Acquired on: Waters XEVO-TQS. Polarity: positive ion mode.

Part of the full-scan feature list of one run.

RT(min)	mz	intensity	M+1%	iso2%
3.04	88.020	4.5e6	-	-
3.04	74.379	4.3e6	-	-
3.04	88.341	3.9e6	-	-
3.04	150.011	3.7e6	-	-
3.04	178.572	3.7e6	-	-
3.04	181.582	3.3e6	-	-
3.04	222.180	3.3e6	-	-
3.04	177.099	3.0e6	-	-
3.04	281.474	2.8e6	-	-
3.04	113.765	2.7e6	-	-
3.04	180.813	2.4e6	-	-
3.04	222.564	2.2e6	-	-
3.04	117.607	2.2e6	-	-
3.08	73.739	4.6e6	-	-
3.08	88.085	4.2e6	-	-
3.08	118.248	3.9e6	-	-
3.08	144.120	3.7e6	-	-
3.08	160.770	3.7e6	-	-
3.08	222.052	3.6e6	-	-
3.08	199.384	3.4e6	-	-
3.08	177.035	3.3e6	-	-
3.08	149.947	3.3e6	-	-
3.08	148.218	3.2e6	-	-
3.08	129.135	2.8e6	-	-
3.08	176.907	2.7e6	-	-
3.08	236.587	2.6e6	-	-
3.08	282.947	2.1e6	-	-
3.11	149.243	1.1e7	-	-
3.11	149.499	5.2e6	-	-
3.11	88.213	4.4e6	-	-
3.11	118.184	3.7e6	-	-
3.11	150.139	3.5e6	-	-
3.11	224.165	3.5e6	-	-
3.11	117.800	3.4e6	-	-
3.14	149.115	1.3e7	-	-
3.14	148.730	1.1e7	-	-
3.14	149.051	1.0e7	-	-
3.14	148.859	1.0e7	-	-
3.14	148.987	9.7e6	-	-
3.14	148.794	9.4e6	-	-
3.14	148.923	9.2e6	-	-
3.14	149.371	8.9e6	-	-
3.14	149.435	6.7e6	-	-
3.14	401.336	4.5e6	-	-
3.14	160.962	3.8e6	-	-
3.14	150.075	3.7e6	-	-
3.14	221.732	3.0e6	-	-
3.14	401.464	2.7e6	-	-
3.14	149.627	2.7e6	-	-
3.14	222.244	2.5e6	-	-
3.18	149.179	9.9e6	-	-
3.18	149.307	8.4e6	-	-
3.18	148.666	7.9e6	-	-
3.18	148.538	7.4e6	-	-
3.18	148.602	6.8e6	-	-
3.18	401.272	5.2e6	-	-
3.18	784.376	5.2e6	-	-
3.18	401.080	4.8e6	-	-
3.18	784.632	4.4e6	-	-
3.18	117.992	3.9e6	-	-
3.18	283.523	3.8e6	-	-
3.18	117.864	3.2e6	-	-
3.18	150.267	3.1e6	-	-
3.18	293.704	3.1e6	-	-
3.18	113.957	2.4e6	-	-
3.21	219.042	3.6e6	-	-
3.21	176.779	3.2e6	-	-
3.21	150.203	3.1e6	-	-
3.21	149.819	2.9e6	-	-
3.25	199.063	2.8e6	-	-
3.25	221.668	2.5e6	-	-
3.28	194.005	3.9e6	-	-
3.28	237.356	3.3e6	-	-
3.28	352.803	3.0e6	-	-
3.28	199.255	2.6e6	-	-
3.28	293.896	2.5e6	-	-
3.28	179.212	2.4e6	-	-
3.28	193.812	2.3e6	-	-
3.28	194.837	2.2e6	-	-
3.28	234.538	2.1e6	-	-
3.28	237.100	2.0e6	-	-
3.31	324.823	3.2e6	-	-
3.31	311.248	2.7e6	-	-
3.31	221.219	2.2e6	-	-
3.31	239.085	2.1e6	-	-
3.35	170.759	4.7e6	-	-
3.35	353.379	3.6e6	-	-
3.35	177.291	2.8e6	-	-
3.35	227.559	2.7e6	-	-
3.35	295.881	2.6e6	-	-
3.35	148.282	2.3e6	-	-
3.35	122.923	2.0e6	-	-
3.38	353.251	4.7e6	-	-
3.38	353.059	4.5e6	-	-
3.38	353.315	4.0e6	-	-
3.38	295.689	3.3e6	-	-
3.38	353.571	3.2e6	-	-
3.38	239.021	3.0e6	-	-
3.38	117.992	3.0e6	-	-
3.38	236.716	3.0e6	-	-
